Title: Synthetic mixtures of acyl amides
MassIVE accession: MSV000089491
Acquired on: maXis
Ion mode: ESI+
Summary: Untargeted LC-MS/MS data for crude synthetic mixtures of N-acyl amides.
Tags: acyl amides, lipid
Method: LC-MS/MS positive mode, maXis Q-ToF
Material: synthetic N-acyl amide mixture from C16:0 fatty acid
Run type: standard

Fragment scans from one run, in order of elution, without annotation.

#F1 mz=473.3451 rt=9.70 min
123.043 4
123.081 3
137.058 4
181.083 3
193.083 4
195.097 3
197.076 5
209.080 2
255.117 4
265.106 3
267.122 3
471.215 3
471.255 2
471.324 8
473.344 100

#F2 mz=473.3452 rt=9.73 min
121.064 3
123.043 5
179.070 3
181.081 2
182.085 2
183.064 5
197.072 3
207.099 3
209.076 4
223.098 4
237.109 4
267.119 4
305.132 3
311.147 3
470.353 4
471.335 3
473.345 100

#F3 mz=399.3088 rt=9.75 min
123.041 5
124.049 3
125.020 3
139.075 3
144.081 15
177.090 4
193.083 3
207.098 3
209.079 3
210.085 3
217.101 3
237.110 5
251.129 2
252.099 3
267.121 4
307.152 3
397.182 4
399.310 100

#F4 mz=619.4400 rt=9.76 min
123.042 5
137.059 5
197.079 4
209.078 5
249.116 4
296.294 16
331.955 4
393.971 8
413.975 5
415.970 8
455.990 5
475.997 4
477.985 11
540.005 32
558.015 10
616.457 4
617.470 7
619.438 100

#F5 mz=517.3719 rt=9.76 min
119.084 2
123.042 8
137.055 3
165.088 3
195.062 3
197.077 8
209.076 3
211.093 3
237.112 6
239.089 3
251.125 3
253.105 3
291.122 4
347.175 4
515.277 3
515.362 5
515.414 4
517.372 100

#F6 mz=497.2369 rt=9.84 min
123.041 80
137.057 56
163.076 32
179.065 36
181.081 33
193.083 30
195.102 26
221.077 34
237.111 34
253.105 26
267.123 35
283.113 32
293.137 32
295.154 29
351.177 28
494.569 100
495.248 29
495.569 41

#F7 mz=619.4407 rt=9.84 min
123.041 7
137.058 4
153.050 4
181.085 6
291.936 4
296.295 12
329.160 3
331.952 3
393.964 5
415.971 4
455.978 4
475.993 6
477.993 8
540.004 25
558.017 9
617.387 4
617.480 7
619.438 100

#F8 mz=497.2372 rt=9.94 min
123.040 100
137.057 35
149.094 34
179.069 34
181.086 46
195.099 49
197.081 39
209.076 38
223.094 39
235.098 27
237.109 84
251.124 44
295.147 52
365.195 28
369.190 28
494.566 83
495.257 34
495.568 53

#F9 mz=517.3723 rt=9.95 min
123.043 5
137.057 3
177.088 3
179.069 2
181.082 6
195.098 3
197.079 3
223.101 3
235.128 3
237.115 4
267.127 2
295.154 2
311.190 2
459.293 2
515.269 2
515.352 6
515.443 12
517.370 100

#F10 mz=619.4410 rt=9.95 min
123.042 4
181.085 4
197.078 4
255.120 3
283.113 3
296.297 10
393.971 6
413.977 4
415.974 4
455.986 6
475.991 8
477.989 9
540.006 24
541.013 3
558.020 10
617.402 4
617.478 4
619.439 100

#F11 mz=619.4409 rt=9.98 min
123.042 5
197.077 3
209.077 3
293.135 3
296.293 7
331.950 3
393.969 3
415.969 3
455.989 6
475.993 5
477.993 7
540.005 20
558.018 7
616.464 3
617.313 3
617.448 5
617.486 4
619.439 100

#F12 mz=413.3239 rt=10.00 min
116.071 6
123.042 7
137.062 6
159.074 4
163.073 3
183.064 3
195.144 5
207.100 4
209.079 9
221.107 4
223.093 6
255.121 6
281.135 4
411.222 5
411.307 4
413.323 100

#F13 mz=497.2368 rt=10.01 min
121.062 31
123.041 100
123.080 33
137.058 52
181.086 78
193.082 43
195.099 69
197.078 32
209.079 42
221.113 48
235.130 60
237.112 40
251.124 29
309.135 31
309.166 41
494.572 50
495.253 34
495.571 34

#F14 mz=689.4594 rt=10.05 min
122.026 91
123.041 23
151.982 31
153.999 22
177.999 33
241.032 100
242.032 22
330.210 89
331.212 17
332.223 41
344.226 57
346.242 21
358.241 53
360.256 23
451.230 33
465.246 25
479.259 31
687.543 19

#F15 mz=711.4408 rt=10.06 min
123.042 7
137.058 6
177.087 4
181.084 9
223.094 7
251.123 4
311.150 4
334.238 4
348.247 5
400.193 6
414.210 7
415.219 4
473.211 13
487.231 6
501.239 10
708.491 17
709.498 8
711.442 100

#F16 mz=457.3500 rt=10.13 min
123.042 8
123.080 2
137.060 3
181.082 2
193.084 3
197.081 2
209.078 5
211.092 2
237.110 4
253.102 3
255.118 2
267.119 3
269.103 2
269.136 2
309.131 2
325.161 3
455.239 3
457.351 100

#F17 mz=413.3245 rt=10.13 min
97.067 3
123.040 6
137.053 3
165.053 3
179.104 3
209.079 8
223.098 6
237.109 5
255.122 4
265.102 4
353.200 2
411.192 3
411.245 3
413.324 100

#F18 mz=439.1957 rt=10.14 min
80.023 25
121.063 34
123.041 100
137.055 25
161.096 27
177.091 34
181.083 31
191.067 26
193.081 72
195.097 30
207.100 28
223.094 35
237.108 62
249.112 24
251.086 32
251.127 43
295.153 25
437.239 43

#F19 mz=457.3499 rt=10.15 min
123.042 8
137.057 6
139.075 2
163.075 2
181.081 6
183.061 5
193.081 5
197.078 3
209.077 4
221.114 3
237.110 6
239.088 2
251.126 3
253.141 3
293.140 2
454.367 2
455.345 3
457.350 100

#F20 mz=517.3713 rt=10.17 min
123.041 4
137.056 5
179.102 1
181.084 5
197.076 2
209.079 2
237.115 2
239.087 1
251.126 2
253.138 2
255.115 3
271.111 2
295.151 2
329.158 2
515.312 2
515.356 5
515.443 18
517.371 100

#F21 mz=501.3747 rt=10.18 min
97.063 2
123.040 6
137.054 3
177.084 2
179.068 3
181.085 2
195.101 3
197.078 3
223.093 2
235.132 2
237.106 2
249.148 2
251.125 2
255.120 2
311.147 4
498.385 2
499.370 3
501.376 100

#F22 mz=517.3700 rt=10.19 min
123.042 7
137.057 3
153.051 2
181.084 3
197.075 6
211.091 2
235.131 2
237.106 2
251.120 2
265.141 2
271.116 2
293.135 2
295.150 3
349.182 2
515.327 4
515.361 4
515.441 11
517.371 100

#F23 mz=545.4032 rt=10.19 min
123.041 4
181.082 2
195.098 2
197.075 2
209.079 3
237.113 2
251.125 2
253.104 2
265.103 2
295.114 2
297.130 2
307.112 2
449.286 2
542.445 2
543.312 3
543.402 4
543.460 3
545.403 100

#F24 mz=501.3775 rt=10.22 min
123.041 8
165.051 2
179.106 3
181.086 3
182.086 2
195.062 2
195.102 3
197.076 3
209.082 3
237.110 2
237.141 2
239.127 2
251.129 2
255.122 3
269.136 3
295.146 3
325.164 2
501.377 100

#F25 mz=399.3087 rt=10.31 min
123.040 6
123.077 3
137.057 5
139.038 3
144.080 7
164.079 2
179.062 3
181.086 3
193.084 3
197.079 2
197.117 2
207.095 2
209.080 6
211.093 3
237.107 2
255.119 4
397.301 2
399.308 100

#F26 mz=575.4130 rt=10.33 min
121.063 2
123.041 3
137.061 3
181.082 3
193.078 1
195.101 1
233.112 1
235.131 2
237.110 2
255.120 1
263.124 1
267.122 2
329.161 1
572.473 1
573.295 1
573.405 4
573.477 3
575.414 100

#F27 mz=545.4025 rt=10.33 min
123.041 4
137.059 2
181.086 2
193.084 4
195.102 2
197.080 3
207.102 2
209.077 2
211.095 2
223.092 2
237.112 3
267.112 2
295.115 2
349.180 2
543.285 2
543.439 4
543.470 4
545.402 100

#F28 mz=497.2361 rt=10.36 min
123.041 100
137.057 40
181.084 99
193.085 55
197.079 43
209.076 25
223.100 26
235.132 38
237.108 44
251.121 28
267.119 42
293.133 28
295.149 28
309.166 42
323.139 25
494.563 38
495.244 27
497.238 64

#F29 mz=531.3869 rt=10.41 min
123.042 4
137.056 2
181.082 2
193.084 1
195.099 1
197.077 1
209.078 2
223.095 2
237.113 2
255.113 1
267.124 1
279.157 1
295.114 1
529.280 1
529.321 2
529.369 2
529.457 1
531.387 100

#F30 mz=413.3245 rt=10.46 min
109.066 4
123.042 6
137.056 5
165.053 3
165.087 2
177.088 3
179.067 3
195.097 3
197.077 4
209.077 7
221.113 3
223.094 4
251.127 3
255.110 3
267.121 3
283.112 4
297.129 2
413.324 100

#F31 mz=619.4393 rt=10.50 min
123.042 3
177.087 2
181.082 2
209.081 3
211.095 2
237.112 2
283.117 2
291.159 2
296.292 3
413.970 2
477.984 2
540.001 8
558.020 4
617.331 2
617.420 3
617.475 3
617.526 3
619.440 100

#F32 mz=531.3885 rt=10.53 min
123.041 3
139.075 1
155.069 1
177.088 2
179.103 1
181.086 1
191.065 1
195.101 1
197.078 1
209.079 1
223.094 1
267.120 2
528.442 1
529.282 1
529.326 1
529.375 3
529.460 28
531.387 100

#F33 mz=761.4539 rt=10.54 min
123.038 2
181.082 2
193.082 1
195.097 1
253.104 2
370.233 64
371.236 11
404.221 8
405.225 2
435.193 2
436.192 32
437.197 8
438.192 4
477.216 3
523.223 5
759.528 2
759.606 4
761.455 100

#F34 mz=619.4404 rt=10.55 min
123.041 4
179.064 2
181.082 4
193.085 2
197.079 2
237.109 2
251.122 2
271.114 2
329.155 3
477.990 3
540.008 7
558.019 2
616.529 2
617.325 3
617.429 5
617.477 2
617.521 6
619.440 100

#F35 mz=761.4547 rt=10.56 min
123.042 3
137.056 3
181.084 3
195.099 3
209.079 3
235.134 2
295.154 2
300.229 2
370.233 67
371.236 18
404.219 9
436.195 27
437.197 6
438.195 4
477.227 2
523.221 5
759.603 4
761.452 100

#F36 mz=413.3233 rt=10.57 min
121.062 3
123.041 9
137.058 2
163.072 4
179.103 3
181.083 3
193.086 3
195.101 2
209.079 4
223.094 7
237.108 3
239.093 3
283.115 2
339.179 3
411.197 3
413.323 100

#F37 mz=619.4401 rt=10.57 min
123.040 4
137.056 2
179.066 2
181.077 2
195.099 3
197.078 3
209.073 1
251.123 2
295.153 2
540.008 8
558.012 4
616.439 2
616.530 2
617.318 2
617.421 3
617.474 2
617.519 6
619.439 100

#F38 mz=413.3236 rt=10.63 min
107.087 2
123.042 5
181.083 3
197.083 2
209.077 6
223.094 2
224.097 2
237.107 3
253.101 2
255.119 3
267.119 2
281.130 2
283.118 2
411.200 3
411.265 2
411.309 2
413.323 100

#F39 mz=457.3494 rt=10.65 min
123.043 7
137.059 5
164.080 2
165.051 3
181.084 3
193.083 2
195.101 2
197.078 4
207.101 2
209.079 2
221.116 2
237.106 3
255.123 2
265.105 2
267.118 4
325.163 2
455.226 2
457.350 100

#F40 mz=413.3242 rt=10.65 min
123.041 8
153.054 2
179.070 4
179.107 2
181.080 3
197.079 3
209.079 8
219.099 4
223.096 4
239.088 3
255.123 3
267.123 2
279.163 2
281.136 2
283.114 3
325.164 2
411.196 3
413.326 100

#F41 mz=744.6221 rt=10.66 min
123.041 4
137.056 2
181.085 3
195.098 2
197.079 3
237.104 3
253.146 3
255.122 2
267.121 3
295.154 2
460.388 6
506.396 3
741.472 11
741.596 3
741.668 3
742.468 4
742.602 3
744.622 100

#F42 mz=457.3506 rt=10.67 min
121.061 2
123.040 6
137.057 3
139.032 2
139.072 2
165.051 2
181.082 3
195.100 3
197.077 2
209.077 4
237.116 2
267.115 2
269.136 1
275.113 2
321.168 1
325.163 2
455.338 2
457.352 100

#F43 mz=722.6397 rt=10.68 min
100.074 84
123.040 48
181.083 35
197.078 36
237.111 26
338.306 30
359.244 25
381.186 28
385.347 25
403.199 29
421.373 45
466.401 58
467.390 54
484.414 100
485.414 28
685.442 32
704.633 26
722.639 70

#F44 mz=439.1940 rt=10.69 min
121.061 31
123.042 79
137.056 54
163.070 45
177.089 31
181.082 60
193.084 100
195.099 49
197.081 40
209.080 43
223.096 35
235.132 36
237.112 75
251.091 46
251.129 30
267.122 53
281.133 29
437.226 81

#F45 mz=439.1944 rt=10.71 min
121.061 50
123.042 100
137.057 54
177.088 41
179.066 38
181.085 41
193.082 60
195.097 39
197.078 34
209.077 54
221.114 37
235.133 37
237.106 39
251.126 52
265.103 43
267.123 49
281.100 44
437.230 63

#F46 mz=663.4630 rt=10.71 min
123.042 6
137.057 2
181.082 3
193.084 4
211.096 3
223.095 2
237.107 3
269.140 2
281.136 2
327.137 3
329.160 3
391.168 2
495.267 3
605.438 3
661.341 3
661.409 3
661.527 3
663.465 100

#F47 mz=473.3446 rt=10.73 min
123.041 5
181.083 3
193.083 1
195.101 2
197.079 4
207.105 2
209.077 2
210.081 1
223.094 2
251.088 1
255.121 1
283.149 1
291.124 1
305.152 2
311.139 1
471.333 4
473.346 100

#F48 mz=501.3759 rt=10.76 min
123.040 6
137.057 2
153.054 1
181.084 3
195.100 2
197.080 3
209.076 3
211.096 2
223.092 2
235.130 2
237.108 2
237.144 2
249.107 1
253.112 2
253.140 2
295.154 4
499.352 2
501.377 100

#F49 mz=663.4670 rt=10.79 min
177.089 3
191.068 3
193.082 3
197.075 4
205.085 3
209.078 4
237.106 4
265.105 3
293.134 2
321.131 2
321.165 3
351.177 3
379.171 3
661.338 3
661.382 3
661.456 5
661.553 3
663.466 100

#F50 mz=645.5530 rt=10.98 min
123.041 2
137.058 2
177.092 1
181.083 1
197.079 1
211.092 1
239.122 1
255.121 1
361.318 11
362.306 5
363.304 1
367.174 1
407.324 7
408.329 2
585.518 1
643.325 1
643.551 3
645.554 100

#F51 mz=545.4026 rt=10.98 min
123.042 4
165.052 1
181.081 2
193.082 2
195.099 2
197.078 2
209.079 3
223.099 2
237.113 2
263.160 1
267.123 2
277.183 1
283.114 2
542.331 1
543.322 2
543.397 3
543.481 2
545.402 100

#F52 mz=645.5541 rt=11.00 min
181.082 1
361.320 11
362.305 7
363.308 1
407.325 6
408.326 2
643.512 1
645.554 100

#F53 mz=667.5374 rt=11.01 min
123.042 2
137.056 1
163.072 2
181.084 2
193.083 1
195.101 3
209.079 1
253.107 1
267.120 2
307.154 2
323.148 2
351.143 1
353.193 1
365.192 1
663.467 1
664.467 10
665.469 6
667.537 100

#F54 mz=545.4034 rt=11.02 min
123.042 4
137.055 1
181.083 4
205.081 1
209.078 2
221.118 1
237.114 1
271.113 1
279.123 2
295.111 1
329.159 2
487.406 1
489.331 2
543.326 2
543.363 2
543.401 3
543.444 2
545.402 100

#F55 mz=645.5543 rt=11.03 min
361.319 12
362.306 7
363.310 1
407.325 7
408.329 2
643.525 1
645.554 100

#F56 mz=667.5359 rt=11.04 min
123.042 3
137.055 3
163.074 2
181.084 2
195.097 2
197.077 3
209.079 2
223.096 1
237.109 1
253.105 3
311.143 2
323.145 2
369.144 1
425.206 1
664.469 11
665.418 2
665.474 4
667.537 100

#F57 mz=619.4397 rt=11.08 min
84.079 2
123.041 4
137.060 2
153.050 1
193.084 2
197.078 2
249.110 2
277.140 2
296.300 2
309.167 2
322.309 3
371.166 1
385.345 7
540.008 5
616.541 2
617.427 4
617.528 2
619.438 100

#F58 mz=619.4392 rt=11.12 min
84.083 2
123.041 3
164.079 1
181.083 3
209.080 1
255.123 2
283.116 1
296.297 2
311.152 1
329.155 1
341.157 2
385.345 2
540.006 3
616.565 1
617.399 2
617.444 3
617.540 2
619.439 100

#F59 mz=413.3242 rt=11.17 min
123.042 7
163.073 3
177.088 2
179.107 2
181.084 8
183.063 2
197.080 6
207.100 2
209.079 8
211.094 4
223.095 4
255.122 2
267.118 2
279.155 3
281.137 2
339.141 3
411.234 5
413.323 100

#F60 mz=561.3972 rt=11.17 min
123.041 5
137.057 2
177.089 1
181.082 2
193.085 2
195.100 2
205.083 2
209.079 2
293.141 1
297.121 1
305.136 1
321.132 1
391.207 1
403.325 2
559.336 2
559.380 6
559.516 21
561.397 100

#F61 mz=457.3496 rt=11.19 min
123.042 7
137.057 3
139.072 2
181.083 4
183.064 2
193.081 3
195.101 3
197.078 3
209.079 3
237.110 3
249.110 2
253.143 2
267.119 3
269.136 2
295.149 2
325.161 2
455.226 2
457.349 100

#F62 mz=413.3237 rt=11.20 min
123.042 4
179.069 4
181.083 3
197.075 3
209.079 5
221.112 2
223.096 3
224.099 2
237.110 2
251.125 2
255.121 2
267.106 2
279.123 2
311.147 2
413.325 100

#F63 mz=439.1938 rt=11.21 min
121.061 46
123.042 91
137.057 48
179.066 53
181.083 64
193.081 43
209.076 100
209.112 30
223.094 30
235.132 40
237.110 52
251.091 38
251.126 43
253.105 46
267.123 60
295.149 35
311.141 33
437.220 72

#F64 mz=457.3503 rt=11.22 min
123.041 4
137.057 3
167.064 2
177.089 2
179.072 2
181.083 3
183.061 3
193.080 2
197.080 2
209.078 4
211.090 2
221.114 2
237.109 3
251.087 2
255.120 3
455.265 2
455.320 2
457.349 100

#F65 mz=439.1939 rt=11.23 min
121.061 55
123.042 99
137.057 61
163.074 36
179.069 74
181.082 43
191.069 63
193.084 62
195.097 46
197.078 44
209.077 78
223.094 39
235.132 48
237.109 100
251.124 76
267.116 50
311.146 40
437.220 80

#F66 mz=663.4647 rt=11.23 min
137.059 3
181.079 3
193.082 2
195.098 2
197.077 2
209.078 3
221.114 3
237.113 3
251.126 2
255.118 2
291.167 2
307.151 3
309.131 2
309.159 2
397.299 4
661.326 2
661.446 4
663.462 100

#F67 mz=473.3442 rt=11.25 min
123.038 2
181.082 1
183.061 1
195.096 2
197.081 3
209.079 4
211.091 2
215.091 1
237.111 2
253.110 1
255.118 1
267.125 2
305.150 1
471.225 2
471.336 3
473.343 100

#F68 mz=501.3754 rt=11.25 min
123.041 5
137.055 2
177.090 1
179.101 2
181.085 3
183.062 2
195.098 2
197.078 3
209.078 2
221.114 1
235.133 2
237.109 3
253.103 1
255.120 2
295.155 3
499.255 2
499.363 3
501.376 100

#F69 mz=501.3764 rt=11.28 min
123.043 5
137.057 1
164.078 2
177.090 1
181.086 4
193.091 2
195.098 3
211.097 1
235.129 2
237.107 2
239.120 2
251.126 2
253.101 1
255.118 2
267.154 1
309.164 2
499.284 2
501.375 100

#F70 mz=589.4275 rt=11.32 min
123.041 6
132.987 2
137.057 1
153.051 1
163.075 2
179.069 2
181.083 3
195.098 2
197.077 4
209.077 3
223.095 2
255.120 2
267.121 2
321.129 1
329.164 2
587.391 3
587.545 15
589.427 100

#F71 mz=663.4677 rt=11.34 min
123.042 5
132.986 2
181.081 3
191.069 2
197.080 4
209.078 3
221.120 2
235.135 2
237.110 3
251.118 2
291.156 2
323.149 3
335.177 2
345.156 2
377.263 2
397.308 8
661.452 5
663.469 100

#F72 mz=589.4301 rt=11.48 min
123.042 4
137.058 4
153.052 2
165.050 2
193.085 3
209.078 3
211.096 2
251.130 2
281.136 2
295.155 2
307.154 3
329.164 2
586.537 2
587.275 2
587.413 3
587.478 3
587.530 3
589.428 100

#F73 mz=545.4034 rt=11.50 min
121.061 2
123.040 4
137.056 2
179.111 1
181.083 2
193.081 1
197.077 1
209.082 2
223.098 1
237.108 1
295.157 1
307.152 1
325.129 1
543.283 1
543.330 1
543.389 2
543.446 3
545.404 100

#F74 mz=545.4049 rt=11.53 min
123.042 3
179.069 1
181.082 1
195.098 1
197.081 4
209.079 3
221.113 1
235.129 1
237.111 1
239.089 2
251.088 1
253.106 1
293.136 1
487.379 1
487.408 1
543.329 1
543.393 2
545.403 100
